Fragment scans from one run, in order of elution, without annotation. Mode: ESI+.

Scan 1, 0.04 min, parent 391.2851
374.0905 3
373.2298 7
279.1497 100
261.2207 24
166.9799 22
149.0144 99
113.0835 38
71.0729 18

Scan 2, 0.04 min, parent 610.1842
418.9953 7
415.0373 10
400.9852 11
355.0704 100
299.0623 19
285.0101 26
281.0515 15
239.0950 14
221.0844 26
149.0451 15

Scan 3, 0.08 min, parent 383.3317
366.2982 19
365.3034 100
327.2083 10
271.1245 8
257.2219 8
247.2989 56
177.2192 10
175.0229 9
163.1822 26
157.0550 9

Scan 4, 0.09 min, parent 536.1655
415.0371 49
359.0287 15
344.9763 21
341.0182 11
299.0620 100
281.0514 76
223.0635 10
221.0840 12
167.0555 13
149.0450 60

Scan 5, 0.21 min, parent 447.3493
431.1312 51
430.2822 21
429.1220 29
384.1620 6
307.1646 49
299.1806 5
289.1649 100
149.0928 10
141.0571 78
99.1295 23

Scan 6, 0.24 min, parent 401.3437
384.4258 19
383.4679 100
359.9072 4
356.3575 7
341.4025 5
339.3132 5
275.3339 5
271.2687 5
201.2432 4
175.1675 7

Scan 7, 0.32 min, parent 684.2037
429.0889 42
359.0286 100
355.0701 69
341.0182 65
299.0623 17
285.0102 22
239.0948 19
225.0428 32
221.0843 44
149.0449 34

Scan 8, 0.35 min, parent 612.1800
357.0678 100
356.0710 44
355.0701 64
301.0588 14
299.0619 18
287.0071 18
285.0100 24
239.0952 15
221.0842 29
149.0449 22

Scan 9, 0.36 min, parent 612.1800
595.3287 12
594.3336 6
579.2156 8
373.1884 7
371.1584 5
357.1045 100
356.1092 34
355.1214 58
281.0508 6
221.0222 5

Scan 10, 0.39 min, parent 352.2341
335.2305 54
334.1879 100
289.1466 64
278.2205 10
271.2771 11
141.0251 9
131.1038 9
125.1323 12
99.1109 30
97.0489 17

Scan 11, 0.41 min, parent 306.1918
289.2114 75
288.1484 100
278.2869 24
270.2835 18
265.0327 30
261.2924 29
250.2443 18
245.1983 18
243.2058 58
232.2898 39

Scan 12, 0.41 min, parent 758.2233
415.0376 24
359.0287 64
344.9762 33
341.0182 39
299.0620 94
281.0512 73
239.0953 24
225.0431 41
221.0840 43
149.0450 100

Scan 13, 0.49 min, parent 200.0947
184.0926 2
183.2278 18
160.0512 33
159.0380 100
157.9830 23
144.0788 2
142.1475 3
140.9304 4
140.0457 40
125.1383 5

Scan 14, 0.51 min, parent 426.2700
409.1811 68
408.2199 100
385.0380 12
381.3586 12
368.1013 17
367.2563 18
363.2959 20
352.4193 13
294.9541 15
97.0638 14

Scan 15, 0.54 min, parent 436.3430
420.1006 5
419.0611 27
418.2717 16
391.3424 100
390.1445 7
376.6584 13
373.2656 15
339.0542 5
169.1296 6
123.0996 5

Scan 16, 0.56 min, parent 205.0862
202.1108 9
187.1795 29
185.7936 3
164.9127 16
164.0645 100
147.0213 6
145.8603 7

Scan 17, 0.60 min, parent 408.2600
391.1343 35
390.2872 71
373.1879 10
364.9879 9
363.9269 14
363.2972 100
345.1466 54
123.1402 10
115.0446 9
97.1075 9

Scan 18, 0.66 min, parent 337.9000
322.2083 5
321.3094 100
320.2253 23
319.2791 7
304.0190 7
296.9583 7
296.3218 6
279.0203 5
278.2010 5
268.2892 8

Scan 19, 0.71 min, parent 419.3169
402.3127 56
401.3042 73
375.1414 20
374.2370 29
358.9859 20
321.1232 21
293.2942 39
275.1317 100
148.9800 26
127.1581 64

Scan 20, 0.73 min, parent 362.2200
345.0344 100
344.1847 54
327.0432 21
317.2057 54
316.2665 13
303.0321 21
299.2881 37
271.0727 11
257.1725 12
232.2760 11

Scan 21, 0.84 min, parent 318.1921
301.2802 100
283.2405 18
275.0591 19
274.0346 18
273.2953 30
258.9025 21
255.1039 70
240.2653 21
123.1657 18
99.0717 17

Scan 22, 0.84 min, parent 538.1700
505.1071 18
417.0350 100
361.0266 20
301.0592 85
300.0621 35
299.0620 72
283.0491 50
282.0506 32
281.0511 56
149.0450 58

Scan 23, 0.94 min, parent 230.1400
213.8008 39
213.0842 100
203.1092 15
202.0553 21
195.2190 26
188.2141 9
171.1425 9
155.9081 11
153.1651 11
142.0790 10

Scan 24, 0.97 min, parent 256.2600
240.2337 12
239.2904 100
221.2065 26
215.9614 60
214.9727 65
214.1064 16
210.2402 21
197.1131 43
196.2387 43
114.1013 9

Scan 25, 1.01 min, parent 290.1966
274.0339 7
273.0861 100
255.2021 5
249.9747 2
249.1355 6
232.2697 3
227.2895 15
205.2376 4
169.1176 8
167.0641 5

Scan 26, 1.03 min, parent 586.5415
568.9448 100
564.3961 16
550.5306 32
543.4056 14
541.4198 43
527.2148 23
526.1594 16
505.5084 19
341.3983 27
313.3106 21

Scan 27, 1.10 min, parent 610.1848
418.9954 7
415.0373 9
400.9852 12
355.0701 100
299.0621 19
285.0099 28
281.0515 15
239.0950 12
221.0842 27
149.0450 15

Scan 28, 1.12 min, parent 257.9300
257.9331 100
253.9276 3
252.2762 4
234.8971 7
234.8842 5
215.9491 3

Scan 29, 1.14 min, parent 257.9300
241.1879 100
240.2406 36
223.2654 8
216.9456 63
213.1039 16
199.1571 6
198.1891 18
170.0755 10
150.8583 6
114.1072 5

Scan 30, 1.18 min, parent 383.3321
366.3187 17
365.3121 100
339.0402 8
337.7485 9
327.2181 19
322.9148 31
273.2334 8
253.2228 7
157.0747 23
149.1765 8

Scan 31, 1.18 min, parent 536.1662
415.0374 49
359.0293 16
344.9767 22
341.0184 11
299.0622 100
281.0515 79
223.0636 10
221.0845 12
167.0557 12
149.0451 52

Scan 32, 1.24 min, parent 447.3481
431.1807 44
430.2945 17
429.3982 23
389.2921 7
384.4534 5
307.2716 45
289.2398 91
149.0348 5
141.0995 100
99.1257 18

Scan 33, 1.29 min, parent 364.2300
347.2540 79
346.2326 100
319.3020 54
301.2715 31
266.1920 22
248.1823 79
247.2687 21
169.1295 22
123.1172 40
99.1364 29

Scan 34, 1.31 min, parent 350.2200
333.3850 87
332.3076 100
314.2988 17
309.0682 30
287.3055 44
269.2602 16
248.3107 17
214.0956 21
209.1960 16
111.1054 23

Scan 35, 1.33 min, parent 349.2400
332.1499 24
331.2791 100
291.0078 20
289.2031 23
251.2848 18
247.1678 55
233.1793 58
231.2086 17
149.0988 34
99.1291 25

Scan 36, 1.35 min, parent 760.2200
741.8312 23
505.2822 100
504.5818 42
503.1682 39
431.1458 31
430.1730 42
343.1403 17
283.0597 58
282.1907 46
281.1307 77

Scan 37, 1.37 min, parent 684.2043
429.0881 37
359.0284 100
355.0698 60
341.0181 63
299.0619 16
285.0098 18
239.0947 21
225.0427 27
221.0841 40
149.0449 29

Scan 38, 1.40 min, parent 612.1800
402.9816 16
357.0678 100
356.0708 37
355.0699 64
301.0589 15
287.0064 20
285.0102 27
239.0946 16
221.0839 30
149.0448 24

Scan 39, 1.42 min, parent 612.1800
595.5046 5
594.7880 13
579.1530 9
373.1984 9
371.1962 5
357.1203 100
356.1733 45
355.0952 69
281.1198 5
221.1815 5

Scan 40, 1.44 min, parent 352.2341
335.3623 60
334.2761 100
307.2283 11
289.1807 96
278.3472 15
255.2754 9
217.1256 8
131.1244 21
123.1490 8
113.0617 12

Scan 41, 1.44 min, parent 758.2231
415.0367 49
359.0281 73
355.0702 43
341.0177 48
299.0617 100
281.0515 72
239.0950 22
225.0428 32
221.0842 44
149.0450 76

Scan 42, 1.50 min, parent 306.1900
289.2222 100
288.2369 37
264.9914 14
246.1505 13
243.1959 14
232.2827 41
203.2616 9
176.1495 22
137.0332 15
128.0917 18

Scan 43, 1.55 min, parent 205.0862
205.0869 100
187.9244 35
187.1114 46
182.9144 40
177.1271 27
177.0903 39
164.0016 28
163.9671 45
162.9288 43
159.1171 29

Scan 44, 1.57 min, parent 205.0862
187.1962 52
177.1461 22
175.1126 4
164.9223 6
164.0181 100
163.0909 7
147.1701 5
145.1024 9
135.0292 9
111.1502 14

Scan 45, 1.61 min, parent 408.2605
391.2437 29
390.2866 78
373.0766 18
364.0454 12
363.2429 100
362.3045 16
348.7896 8
345.2540 46
311.1792 9
310.1051 9

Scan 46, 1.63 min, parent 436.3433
420.0688 7
418.8900 11
418.1478 15
392.9978 10
391.3401 100
390.3435 9
377.0491 12
325.0381 7
322.9429 8
306.2571 7

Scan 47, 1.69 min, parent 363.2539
363.2505 3
346.1436 10
345.1195 33
320.1747 3
305.2848 2
299.7386 3
265.2153 20
247.1058 100
148.9866 21

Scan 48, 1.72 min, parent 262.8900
246.2593 18
245.1439 100
222.1510 11
203.2197 6
201.2098 7
175.1649 11
165.1050 11
149.1421 7
134.9918 8
132.1316 69

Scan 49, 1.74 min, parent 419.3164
402.0572 21
401.0412 24
378.9808 20
361.2466 18
358.9147 19
300.8575 10
293.2033 38
275.0990 100
148.9327 18
127.1264 51

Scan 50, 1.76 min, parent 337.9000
321.9253 6
321.3021 100
296.7095 18
293.2482 6
282.3424 4
280.0788 5
278.9925 8
268.3077 7
254.3168 7
240.2277 6

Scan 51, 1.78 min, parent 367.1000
350.4115 6
349.2500 28
340.1610 37
325.2285 4
322.3326 4
311.3396 4
309.0487 100
307.2895 13
293.1809 2
261.2219 3

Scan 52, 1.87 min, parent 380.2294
364.0182 13
363.2158 74
362.3575 100
338.9225 32
337.1093 15
335.2375 44
321.1025 28
317.3930 24
306.2955 29
101.1194 16

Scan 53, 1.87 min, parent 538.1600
505.1073 22
417.0349 100
301.0591 91
300.0619 45
299.0619 84
283.0486 68
282.0519 33
281.0516 69
167.0564 24
149.0448 77

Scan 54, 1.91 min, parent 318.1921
301.2669 100
300.3096 63
283.2127 18
273.0079 79
258.1518 24
255.1369 56
213.1770 18
169.2056 16
167.1606 20
156.8220 16

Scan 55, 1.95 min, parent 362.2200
345.7009 7
344.9802 100
344.1964 30
334.3292 7
327.3992 7
321.0706 7
317.3822 25
302.1782 13
299.2644 37
232.2213 11

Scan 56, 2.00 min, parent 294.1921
277.1671 79
276.2097 87
252.9973 100
251.7796 29
250.0370 14
248.2206 20
235.1707 11
234.1556 50
218.2616 11
193.2036 12

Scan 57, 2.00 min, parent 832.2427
415.0370 19
359.0294 26
355.0698 100
299.0619 44
285.0096 29
281.0511 27
239.0944 21
225.0424 15
221.0840 40
149.0449 33

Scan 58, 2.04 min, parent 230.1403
213.1909 100
212.1746 64
201.0572 3
198.1716 3
189.9539 3
189.0154 5
170.1266 3
167.8411 6
158.1655 11
157.1876 4

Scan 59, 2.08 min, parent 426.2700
417.8702 13
409.4088 30
408.3508 100
383.0913 10
381.2268 13
367.1112 15
329.0473 9
123.1245 10
111.0338 9
101.0943 9

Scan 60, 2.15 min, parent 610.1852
418.9955 7
415.0373 10
400.9851 10
355.0703 100
299.0622 18
285.0102 26
281.0515 14
239.0951 13
221.0844 27
149.0451 17

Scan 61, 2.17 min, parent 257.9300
257.9330 100
234.8987 5
233.9046 3
216.9052 5
215.9601 3
215.8904 3
152.2010 3
128.8334 3
118.0319 3

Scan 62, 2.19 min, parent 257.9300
241.2606 100
240.2928 52
230.1471 6
216.9839 34
213.2320 13
198.0333 9
186.0075 7
150.9771 7
123.1152 6
100.1393 6

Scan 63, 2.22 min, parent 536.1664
415.0369 18
359.0286 15
344.9766 34
341.0180 9
299.0621 100
281.0515 80
223.0635 10
221.0843 14
167.0556 15
149.0450 72

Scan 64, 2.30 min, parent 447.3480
431.1542 30
430.2293 15
429.1556 21
406.9770 4
402.3224 14
384.3604 7
307.2085 20
289.1343 100
141.1086 60
85.1070 18

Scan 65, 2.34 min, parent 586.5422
580.0905 27
569.7302 44
568.8023 100
565.1331 32
559.1148 34
542.6007 29
529.1024 41
523.4813 54
488.9044 32
456.3651 30

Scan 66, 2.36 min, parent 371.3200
362.9190 15
355.2123 22
353.3518 25
329.8974 6
327.3233 9
259.2405 100
177.1768 17
147.1309 19
129.1580 20
89.1206 12

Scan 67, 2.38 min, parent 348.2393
333.0091 39
332.0544 66
331.1735 100
304.1927 51
265.2007 37
252.0163 32
251.2468 51
247.0908 96
233.1958 79
149.0557 63

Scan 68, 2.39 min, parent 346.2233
329.1117 33
301.1176 50
287.1032 73
286.1083 29
269.0929 30
268.0969 25
182.0814 25
166.0498 33
134.0324 31
108.0446 100

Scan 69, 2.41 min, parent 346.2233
329.2645 39
328.2927 29
311.2456 15
304.3433 8
301.1615 100
283.2514 45
265.1099 13
249.1921 8
248.0014 9
216.1564 10

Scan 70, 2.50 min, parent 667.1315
420.0809 8
348.0708 26
320.0641 5
232.0830 3
226.0826 5
191.0110 4
136.0619 46
112.0507 100
103.0389 4
97.0286 15

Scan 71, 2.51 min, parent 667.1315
658.8979 8
650.5184 45
649.4734 74
635.1062 11
631.8476 10
556.2687 51
555.1771 100
420.2360 10
338.1499 63
320.1955 19

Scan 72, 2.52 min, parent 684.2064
359.0286 100
355.0699 32
341.0182 61
285.0101 38
281.0509 18
239.0946 19
225.0429 40
221.0842 44
149.0450 51
112.0507 24

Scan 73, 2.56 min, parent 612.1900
604.4308 18
603.7899 76
595.1688 23
594.3100 26
541.0225 9
462.1412 9
357.0935 100
356.1349 43
355.1047 45
306.0799 15

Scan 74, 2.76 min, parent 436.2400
436.2439 44
408.2499 16
404.2179 13
352.1864 50
335.1605 59
334.1765 100
324.1912 17
320.1602 48
251.1027 23
250.1196 14

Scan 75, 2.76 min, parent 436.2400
427.9219 100
424.5067 9
418.3108 93
408.3174 26
404.2723 79
376.2834 51
353.2809 12
352.2786 10
335.2225 68
334.2476 60

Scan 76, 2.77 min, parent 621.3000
613.0562 100
604.4969 26
603.4639 33
591.0066 3
586.4664 8
568.7893 2
361.3318 29
269.2998 3

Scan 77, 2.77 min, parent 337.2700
319.2496 29
281.1439 5
263.2651 15
245.2450 10
235.7829 9
235.1342 100
175.1655 5
109.1337 5
95.0875 5
81.0882 5

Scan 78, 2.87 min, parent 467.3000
221.1383 5
177.1123 41
175.0942 4
155.0991 5
146.0942 5
133.0860 100
131.0708 5
124.0806 10
114.8998 3
102.0675 23

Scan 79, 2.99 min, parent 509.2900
503.9184 24
503.2387 99
501.0878 28
497.7181 100
492.2196 18
491.3308 42
477.4001 26
473.3910 20
463.3623 22
337.3325 72

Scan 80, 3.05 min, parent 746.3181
737.7559 100
729.4817 36
728.5146 66
724.3950 19
723.4698 24
714.4731 19
711.5085 17
621.3658 41
603.3955 86
361.3827 41

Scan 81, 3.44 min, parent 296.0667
278.2262 15
250.2431 2
243.2030 3
237.0853 55
221.2461 5
199.0739 3
164.1654 3
133.0684 3
104.1085 100

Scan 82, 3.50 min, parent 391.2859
385.3834 5
379.8338 14
374.2296 12
373.1724 6
279.2772 100
261.1501 20
167.1369 19
149.0215 85
113.1079 29
71.1013 14

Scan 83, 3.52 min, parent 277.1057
260.2483 12
259.2455 32
249.2833 11
245.1536 10
235.2882 11
233.2386 6
231.2679 7
203.1426 12
201.2110 13
148.0744 100

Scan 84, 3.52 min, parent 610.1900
415.0373 10
400.9847 7
355.0703 100
299.0625 14
285.0101 13
281.0517 11
239.0950 10
221.0844 20
149.0450 9
133.0861 6

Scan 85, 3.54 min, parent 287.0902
224.9649 4
213.0524 9
212.8529 5
177.0678 100
160.9769 6
124.9999 5
98.9841 4
97.0651 5
97.0051 3
94.9297 6

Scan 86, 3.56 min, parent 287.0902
270.1068 21
269.2579 33
246.2253 6
241.1658 9
228.1085 7
227.1964 6
213.0283 100
203.2043 5
177.0764 15
175.9552 5

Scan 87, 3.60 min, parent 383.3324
371.9545 21
366.2307 32
365.3455 100
351.2658 12
339.1687 30
295.2763 11
247.2375 40
239.0364 14
191.2336 13
163.1221 25

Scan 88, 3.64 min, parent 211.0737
194.0680 4
193.1347 100
179.2255 3
175.1103 12
169.0730 6
165.1751 16
153.1241 11
151.0673 10
147.0881 14
123.0098 4

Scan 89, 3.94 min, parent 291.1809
273.1843 100
247.2066 34
245.1901 69
228.1328 30
173.0810 84
170.0893 96
169.0863 47
161.0964 34
125.9734 28
123.0816 40

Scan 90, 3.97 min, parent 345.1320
345.1311 100
340.1964 1
315.0838 1
271.0942 41
213.1101 2
213.0524 12
199.0369 3
197.0574 2
154.0385 1
133.0861 3

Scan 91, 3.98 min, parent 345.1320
336.9030 3
328.2728 72
327.3503 14
315.2238 3
313.1650 3
285.3352 2
271.2002 100
213.1181 18
210.9723 3
199.0356 6

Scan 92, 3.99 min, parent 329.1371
311.2914 15
284.3565 16
271.2502 67
255.2418 84
199.0906 20
197.1254 100
195.1859 15
183.0869 33
181.1228 17
137.1220 26

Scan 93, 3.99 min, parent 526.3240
413.2538 17
375.3411 17
348.1552 40
335.1572 22
271.1513 21
207.7779 14
184.0737 53
137.0804 14
133.0860 100
116.0714 22

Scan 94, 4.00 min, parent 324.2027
307.2013 19
307.1515 30
267.1207 47
251.1249 25
237.1428 19
224.1644 17
167.0425 19
130.0865 100
114.1081 15
113.0596 20

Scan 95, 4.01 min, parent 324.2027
307.2194 38
306.2860 100
292.3209 33
289.3250 39
279.2446 15
267.1614 19
264.2510 11
240.1800 18
239.1363 13
130.0382 10

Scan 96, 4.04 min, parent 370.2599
362.2598 100
361.3522 7
353.2205 22
352.2180 56
338.1555 9
335.2680 76
325.2527 6
317.2554 22
299.1870 8
238.1788 8

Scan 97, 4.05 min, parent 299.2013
281.2464 100
271.1985 19
263.1987 11
253.2245 16
239.2744 12
229.1594 8
225.1033 10
215.2007 32
201.1315 7
199.1447 9

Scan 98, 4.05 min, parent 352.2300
335.2629 15
334.2327 100
317.3126 21
299.3238 15
289.2117 36
278.2309 8
113.0923 18
111.1364 9
99.0864 11
97.0790 14

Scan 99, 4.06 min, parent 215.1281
198.2198 9
197.1953 28
187.2087 4
157.0805 7
155.2014 11
137.1332 7
123.1070 33
121.1173 10
99.0730 8
97.0938 100

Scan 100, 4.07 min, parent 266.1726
249.2269 19
248.1928 85
234.1521 7
230.2308 12
221.1060 100
220.1017 34
207.1105 5
206.1837 10
178.2042 6
138.1330 6

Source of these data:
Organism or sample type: Mus musculus; MERS coronavirus
Mass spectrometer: LTQ Orbitrap Velos
Strain: C57BL/6J-hDPP4
Treatment: icMERS-CoV MA1 infection, 5x10^4 pfu
Material: lung
Dose: 5x10^4 pfu
Method: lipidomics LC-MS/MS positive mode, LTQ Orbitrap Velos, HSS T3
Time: day 2
Dataset: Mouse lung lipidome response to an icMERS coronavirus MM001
